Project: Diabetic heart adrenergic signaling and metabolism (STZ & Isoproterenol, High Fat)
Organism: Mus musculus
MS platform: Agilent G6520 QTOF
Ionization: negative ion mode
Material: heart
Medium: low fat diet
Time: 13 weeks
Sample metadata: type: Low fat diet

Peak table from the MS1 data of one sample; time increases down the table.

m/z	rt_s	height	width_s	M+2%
433.966	499	1.7e3	16	-
116.960	499	1.3e3	71	-
1112.966	499	1.1e3	299	-
933.580	500	1.4e3	13	-
227.198	500	1.0e3	16	-
599.493	500	1.0e3	25	-
915.561	500	8.2e2	47	-
564.987	501	3.2e3	13	23
711.961	501	8.2e2	10	-
329.234	502	1.7e3	19	-
120.036	502	8.4e2	35	-
907.567	503	3.7e3	35	-
558.978	503	2.3e3	17	41
598.488	503	2.3e3	33	-
256.231	503	2.1e3	46	-
410.120	503	2.0e3	26	-
145.987	503	9.1e2	16	-
931.567	504	3.3e3	40	-
815.012	504	1.9e3	16	39
544.006	504	1.7e3	17	-
288.970	504	1.4e3	28	-
940.021	504	1.1e3	15	-
600.484	505	1.3e3	32	-
401.940	505	1.3e3	15	-
809.001	506	1.7e3	16	43
893.573	506	1.5e3	17	-
180.030	507	4.0e3	9	-
858.511	507	1.0e3	35	-
1065.035	507	8.7e2	13	-
536.997	508	4.0e3	49	-
391.279	508	9.4e2	24	-
176.043	508	9.0e2	21	-
911.550	509	3.6e3	87	26
237.086	509	2.7e3	47	-
933.577	509	1.3e3	62	-
236.088	509	9.8e2	10	-
538.994	510	1.4e3	45	-
1032.559	510	1.0e3	35	-
662.006	510	9.0e2	15	-
914.029	510	8.7e2	45	-
390.163	510	8.6e2	13	-
934.017	511	9.7e2	16	-
806.489	512	1.5e3	24	-
1024.067	512	1.1e3	7	-
789.019	512	1.1e3	42	-
285.101	512	1.0e3	6	-
202.105	512	9.5e2	14	-
832.498	513	3.4e3	29	-
423.087	513	3.3e3	16	-
912.034	514	1.9e3	44	-
901.549	514	7.9e2	50	-
893.564	515	1.4e3	11	-
889.550	515	1.0e3	46	-
807.493	515	8.3e2	24	-
1025.068	516	9.1e2	7	-
211.073	516	8.8e2	19	-
787.022	517	2.4e3	44	-
341.079	518	1.3e3	13	-
790.513	518	9.3e2	6	-
891.539	519	4.1e3	54	-
662.011	519	9.1e2	32	-
899.541	521	2.1e3	53	-
1064.601	521	1.1e3	26	-
397.014	521	7.9e2	20	-
1025.016	522	1.8e3	10	-
936.586	523	8.4e2	18	-
754.065	524	1.1e3	31	-
1002.089	525	2.2e3	26	-
1073.592	525	1.8e3	17	-
410.120	525	1.2e3	29	-
882.552	526	1.0e3	19	-
253.014	526	9.0e2	33	-
1062.098	527	3.6e3	24	-
1072.589	527	1.5e3	32	-
503.037	528	3.1e3	34	-
1063.596	528	3.0e3	26	-
1126.601	528	2.4e3	25	-
628.052	528	1.6e3	27	-
376.027	529	3.5e3	33	-
1046.996	529	1.4e3	24	-
880.072	529	8.9e2	28	-
1170.053	529	8.0e2	11	-
999.901	530	1.4e3	12	-
1137.592	530	1.1e3	33	-
1001.896	531	1.3e3	9	-
999.599	531	8.8e2	27	-
397.014	531	8.4e2	11	-
172.095	531	8.3e2	9	-
1063.098	532	3.3e3	26	-
1135.096	532	2.8e3	31	-
1137.095	532	1.9e3	31	-
228.156	533	3.7e3	12	-
1198.102	533	2.6e3	31	-
1073.588	533	1.7e3	15	-
1190.099	533	1.2e3	24	-
1149.083	534	1.3e3	39	-
1045.998	535	3.1e3	31	-
1197.602	536	3.9e3	29	-
1136.594	536	1.9e3	30	-
1136.093	537	3.5e3	29	-
1064.096	537	1.6e3	27	-
1024.067	537	1.4e3	13	-
900.545	537	1.4e3	54	-
1073.092	537	1.0e3	32	47
808.492	538	1.1e3	12	-
1150.078	538	8.8e2	33	-
900.054	540	1.8e3	39	-
775.042	541	2.2e3	42	-
1146.586	541	8.4e2	23	-
206.007	543	2.4e3	34	-
121.027	543	2.1e3	10	-
1047.023	543	1.1e3	9	-
1025.068	543	1.1e3	15	-
1168.067	544	3.3e3	14	52
790.497	544	2.5e3	28	-
525.018	544	1.2e3	48	-
180.030	544	1.1e3	13	-
220.060	544	8.8e2	11	-
74.024	545	1.2e3	14	-
889.541	545	1.1e3	11	-
1044.055	546	1.8e3	16	-
810.997	546	8.1e2	10	-
1190.050	547	2.4e3	12	46
808.501	547	1.4e3	26	-
791.498	547	1.3e3	26	-
461.198	547	1.1e3	11	-
669.018	547	1.1e3	8	-
869.551	547	1.1e3	6	-
136.889	547	1.0e3	47	-
934.013	547	8.5e2	17	-
1065.035	548	3.8e3	11	53
558.978	549	2.8e3	14	-
310.991	549	1.7e3	16	-
830.984	549	1.2e3	12	-
913.539	549	1.2e3	33	-
547.000	549	7.8e2	15	-
1087.016	550	3.1e3	8	43
962.006	550	2.7e3	10	42
912.558	550	2.0e3	54	-
433.965	550	1.7e3	13	-
292.981	550	1.6e3	13	-
699.464	550	9.7e2	21	-
288.971	550	8.0e2	22	-
689.999	551	3.7e3	10	36
1108.998	551	1.8e3	10	-
274.000	551	1.4e3	16	-
227.195	551	9.3e2	16	-
143.971	551	9.0e2	15	-
580.961	552	2.1e3	11	-
1130.977	552	1.3e3	8	-
457.983	552	8.6e2	15	-
1110.997	552	8.6e2	7	-
852.965	552	8.5e2	10	-
983.982	553	3.2e3	13	29
173.114	553	2.5e3	12	-
1005.969	553	2.1e3	9	31
712.978	553	1.5e3	12	-
727.958	553	1.3e3	9	-
777.540	553	1.3e3	59	-
286.097	553	1.2e3	22	-
889.542	553	1.1e3	23	-
622.944	554	3.5e3	10	-
733.034	554	2.5e3	9	-
477.948	554	2.4e3	12	-
145.986	554	1.4e3	14	-
771.935	554	1.2e3	7	-
284.262	554	1.1e3	58	-
916.933	554	9.9e2	5	-
1152.960	554	9.6e2	8	-
874.949	554	8.7e2	7	-
769.939	555	2.0e3	9	-
308.028	555	1.4e3	17	-
907.546	555	9.2e2	4	-
587.038	555	8.3e2	9	-
607.095	556	3.3e3	13	-
643.998	556	2.8e3	11	-
624.942	556	2.0e3	9	-
790.993	556	1.6e3	10	-
351.015	556	1.1e3	4	-
680.904	556	8.6e2	9	-
461.029	557	1.8e3	15	-
214.141	557	1.8e3	15	-
937.988	557	1.7e3	44	-
645.998	557	1.5e3	8	-
386.915	557	1.4e3	10	-
535.905	557	1.4e3	10	-
468.072	557	1.3e3	11	-
1179.521	557	1.2e3	15	-
327.227	557	1.0e3	73	-
938.977	557	8.6e2	73	-
518.984	557	8.4e2	8	-
776.537	558	3.7e3	45	-
959.957	558	1.5e3	537	-
533.909	558	1.3e3	11	-
158.079	558	1.3e3	14	-
132.082	558	1.1e3	17	-
489.127	558	9.0e2	15	-
214.139	559	2.2e3	11	-
556.960	559	1.5e3	17	-
775.146	559	1.4e3	17	-
